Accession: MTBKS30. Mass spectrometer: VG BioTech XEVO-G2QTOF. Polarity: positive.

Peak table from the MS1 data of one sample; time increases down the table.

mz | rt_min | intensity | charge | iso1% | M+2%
670.267 | 10.86 | 2.3e2 | - | - | -
635.423 | 10.86 | 2.2e2 | - | - | -
658.506 | 10.86 | 1.6e2 | - | - | -
301.215 | 10.86 | 1.4e2 | - | - | -
715.289 | 10.87 | 3.9e2 | 1 | 24 | -
319.282 | 10.87 | 2.1e2 | - | - | -
598.768 | 10.87 | 1.6e2 | - | - | -
381.077 | 10.87 | 1.6e2 | - | - | -
268.270 | 10.88 | 6.4e2 | - | - | -
503.334 | 10.88 | 4.8e2 | - | - | -
547.369 | 10.88 | 4.7e2 | - | - | -
438.388 | 10.88 | 2.1e2 | - | - | -
279.095 | 10.88 | 2.0e2 | - | - | -
199.175 | 10.88 | 1.8e2 | - | - | -
509.403 | 10.88 | 1.7e2 | - | - | -
509.384 | 10.88 | 1.7e2 | - | - | -
152.107 | 10.88 | 1.6e2 | - | - | -
235.134 | 10.88 | 1.6e2 | - | - | -
137.131 | 10.88 | 1.3e2 | - | - | -
223.987 | 10.89 | 2.4e2 | - | - | -
245.228 | 10.89 | 2.3e2 | - | - | -
153.132 | 10.89 | 2.2e2 | - | - | -
684.283 | 10.89 | 2.0e2 | - | - | -
631.389 | 10.89 | 1.8e2 | - | - | -
571.466 | 10.89 | 1.8e2 | - | - | -
173.133 | 10.89 | 1.3e2 | - | - | -
263.239 | 10.90 | 5.3e2 | - | - | -
255.232 | 10.90 | 3.4e2 | - | - | -
265.249 | 10.90 | 2.6e2 | - | - | -
123.118 | 10.90 | 2.5e2 | - | - | -
121.064 | 10.90 | 2.5e2 | - | - | -
591.400 | 10.90 | 2.2e2 | - | - | -
679.424 | 10.90 | 1.8e2 | - | - | -
609.283 | 10.91 | 7.2e2 | - | - | -
249.255 | 10.91 | 5.3e2 | - | - | -
685.297 | 10.91 | 4.5e2 | - | - | -
622.260 | 10.91 | 4.4e2 | - | - | -
482.400 | 10.91 | 4.3e2 | - | - | -
297.243 | 10.91 | 3.5e2 | - | - | -
333.306 | 10.91 | 2.8e2 | - | - | -
265.255 | 10.91 | 2.8e2 | - | - | -
181.120 | 10.91 | 2.1e2 | - | - | -
526.218 | 10.91 | 1.7e2 | - | - | -
624.250 | 10.91 | 1.7e2 | - | - | -
282.279 | 10.91 | 1.6e2 | - | - | -
111.117 | 10.91 | 1.6e2 | - | - | -
237.219 | 10.91 | 1.4e2 | - | - | -
139.111 | 10.91 | 1.4e2 | - | - | -
269.215 | 10.91 | 1.3e2 | - | - | -
151.147 | 10.91 | 1.3e2 | - | - | -
171.149 | 10.95 | 4.7e2 | - | - | -
268.276 | 10.95 | 4.1e2 | - | - | -
620.267 | 10.95 | 3.7e2 | - | - | -
614.482 | 10.95 | 3.5e2 | - | - | -
591.390 | 10.95 | 3.2e2 | - | - | -
591.239 | 10.95 | 2.7e2 | - | - | -
521.291 | 10.95 | 2.3e2 | - | - | -
570.461 | 10.95 | 2.2e2 | - | - | -
723.473 | 10.95 | 1.8e2 | - | - | -
109.102 | 10.95 | 1.8e2 | - | - | -
422.386 | 10.95 | 1.8e2 | - | - | -
702.532 | 10.95 | 1.3e2 | - | - | -
449.326 | 10.96 | 8.1e2 | - | - | -
413.303 | 10.96 | 6.9e2 | - | - | -
421.351 | 10.96 | 5.1e2 | - | - | -
149.023 | 10.96 | 4.7e2 | - | - | -
405.264 | 10.96 | 4.1e2 | - | - | -
592.257 | 10.96 | 4.0e2 | - | - | -
460.317 | 10.96 | 2.9e2 | - | - | -
153.126 | 10.96 | 2.8e2 | - | - | -
635.411 | 10.96 | 2.5e2 | - | - | -
110.017 | 10.96 | 2.3e2 | - | - | -
654.253 | 10.96 | 1.8e2 | - | - | -
269.246 | 10.96 | 1.6e2 | - | - | -
391.288 | 10.96 | 1.5e2 | - | - | -
504.304 | 10.96 | 1.4e2 | - | - | -
627.673 | 10.96 | 1.4e2 | - | - | -
667.288 | 10.96 | 1.3e2 | - | - | -
670.282 | 10.98 | 5.3e2 | - | - | -
415.281 | 10.98 | 5.1e2 | - | - | -
652.259 | 10.98 | 5.1e2 | - | - | -
526.427 | 10.98 | 4.5e2 | - | - | -
503.344 | 10.98 | 3.2e2 | - | - | -
670.312 | 10.98 | 2.7e2 | - | - | -
268.081 | 10.98 | 2.6e2 | - | - | -
181.125 | 10.98 | 2.6e2 | - | - | -
177.164 | 10.98 | 2.2e2 | - | - | -
187.126 | 10.98 | 1.6e2 | - | - | -
591.272 | 11.00 | 8.1e2 | - | - | -
608.281 | 11.00 | 8.0e2 | - | - | -
128.105 | 11.00 | 4.7e2 | - | - | -
169.085 | 11.00 | 3.8e2 | - | - | -
110.020 | 11.00 | 3.2e2 | - | - | -
268.085 | 11.00 | 2.2e2 | - | - | -
149.131 | 11.00 | 2.2e2 | - | - | -
295.225 | 11.00 | 1.6e2 | - | - | -
554.465 | 11.00 | 1.4e2 | - | - | -
469.255 | 11.02 | 4.2e2 | - | - | -
693.177 | 11.02 | 3.6e2 | - | - | -
619.254 | 11.02 | 2.4e2 | - | - | -
685.286 | 11.03 | 6.5e2 | - | - | -
606.281 | 11.03 | 2.7e2 | - | - | -
184.135 | 11.03 | 2.3e2 | - | - | -
371.262 | 11.03 | 1.5e2 | - | - | -
283.168 | 11.07 | 2.2e2 | - | - | -
254.155 | 11.07 | 2.0e2 | - | - | -
1257.521 | 11.09 | 4.1e2 | - | - | -
687.272 | 11.09 | 3.2e2 | - | - | -
683.300 | 11.09 | 2.9e2 | - | - | -
635.258 | 11.09 | 2.8e2 | - | - | -
235.179 | 11.09 | 2.5e2 | - | - | -
242.282 | 11.09 | 2.4e2 | - | - | -
136.022 | 11.09 | 1.6e2 | - | - | -
607.252 | 11.12 | 6.2e2 | - | - | -
142.099 | 11.12 | 1.9e2 | - | - | -
236.139 | 11.12 | 1.8e2 | - | - | -
642.274 | 11.12 | 1.7e2 | - | - | -
657.256 | 11.14 | 5.2e2 | 1 | 59 | -
642.253 | 11.14 | 2.8e2 | - | - | -
1217.535 | 11.14 | 2.7e2 | - | - | -
143.126 | 11.14 | 2.3e2 | - | - | -
689.256 | 11.14 | 1.8e2 | - | - | -
103.955 | 11.14 | 1.4e2 | - | - | -
641.260 | 11.17 | 8.0e2 | - | - | -
226.180 | 11.17 | 5.6e2 | - | - | -
146.981 | 11.17 | 3.4e2 | - | - | -
124.087 | 11.17 | 3.0e2 | - | - | -
687.248 | 11.17 | 2.4e2 | - | - | -
200.164 | 11.17 | 2.2e2 | - | - | -
296.130 | 11.17 | 1.4e2 | - | - | -
184.986 | 11.17 | 1.4e2 | - | - | -
1246.568 | 11.21 | 8.1e2 | - | - | -
656.289 | 11.21 | 7.5e2 | - | - | -
628.503 | 11.21 | 1.6e2 | - | - | -
271.275 | 11.23 | 7.6e2 | - | - | -
638.292 | 11.23 | 4.1e2 | - | - | -
599.399 | 11.23 | 2.1e2 | - | - | -
625.239 | 11.23 | 1.7e2 | - | - | -
170.090 | 11.23 | 1.6e2 | - | - | -
146.973 | 11.23 | 1.3e2 | - | - | -
235.182 | 11.25 | 3.6e2 | - | - | -
289.138 | 11.25 | 3.6e2 | - | - | -
671.250 | 11.25 | 1.6e2 | - | - | -
354.399 | 11.25 | 1.6e2 | - | - | -
130.159 | 11.26 | 3.0e2 | - | - | -
143.124 | 11.26 | 2.8e2 | - | - | -
659.236 | 11.26 | 2.7e2 | - | - | -
365.178 | 11.26 | 2.3e2 | - | - | -
649.429 | 11.26 | 1.9e2 | - | - | -
182.190 | 11.26 | 1.6e2 | - | - | -
233.073 | 11.26 | 1.3e2 | - | - | -
202.176 | 11.28 | 2.8e2 | - | - | -
433.235 | 11.28 | 1.3e2 | - | - | -
532.344 | 11.32 | 8.1e2 | - | - | -
663.249 | 11.32 | 5.8e2 | - | - | -
671.282 | 11.32 | 3.3e2 | - | - | -
202.181 | 11.32 | 3.0e2 | - | - | -
142.096 | 11.32 | 2.6e2 | - | - | -
623.230 | 11.32 | 2.1e2 | - | - | -
195.123 | 11.32 | 1.4e2 | - | - | -
102.074 | 11.32 | 1.2e2 | - | - | -
240.160 | 11.34 | 7.1e2 | - | - | -
504.294 | 11.34 | 5.0e2 | - | - | -
1283.508 | 11.34 | 4.6e2 | - | - | -
638.274 | 11.34 | 4.0e2 | - | - | -
469.260 | 11.34 | 3.2e2 | - | - | -
153.136 | 11.34 | 3.1e2 | - | - | -
533.332 | 11.34 | 2.5e2 | - | - | -
289.143 | 11.34 | 2.3e2 | - | - | -
571.341 | 11.34 | 2.1e2 | - | - | -
509.223 | 11.34 | 1.8e2 | - | - | -
532.313 | 11.34 | 1.8e2 | - | - | -
129.108 | 11.34 | 1.3e2 | - | - | -
587.333 | 11.36 | 4.0e2 | - | - | -
158.117 | 11.36 | 3.3e2 | - | - | -
605.277 | 11.36 | 3.0e2 | - | - | -
1147.494 | 11.36 | 2.6e2 | - | - | -
531.325 | 11.36 | 1.9e2 | - | - | -
351.190 | 11.36 | 1.4e2 | - | - | -
526.221 | 11.37 | 7.1e2 | - | - | -
112.086 | 11.37 | 3.4e2 | - | - | -
507.217 | 11.37 | 2.0e2 | - | - | -
543.230 | 11.37 | 1.5e2 | - | - | -
355.414 | 11.39 | 1.9e2 | - | - | -
652.294 | 11.41 | 7.5e2 | - | - | -
647.220 | 11.41 | 1.8e2 | - | - | -
693.244 | 11.46 | 2.9e2 | - | - | -
136.024 | 11.46 | 1.4e2 | - | - | -
593.264 | 11.48 | 2.4e2 | - | - | -
532.334 | 11.48 | 1.5e2 | - | - | -
523.851 | 11.50 | 2.5e2 | 2 | 83 | -
233.077 | 11.50 | 2.4e2 | - | - | -
920.677 | 11.50 | 1.9e2 | - | - | -
321.129 | 11.50 | 1.7e2 | - | - | -
534.319 | 11.51 | 5.5e2 | 2 | 96 | -
289.145 | 11.51 | 4.2e2 | - | - | -
146.980 | 11.51 | 3.4e2 | - | - | -
167.032 | 11.51 | 3.0e2 | - | - | -
556.331 | 11.51 | 3.0e2 | - | - | -
236.141 | 11.51 | 2.7e2 | - | - | -
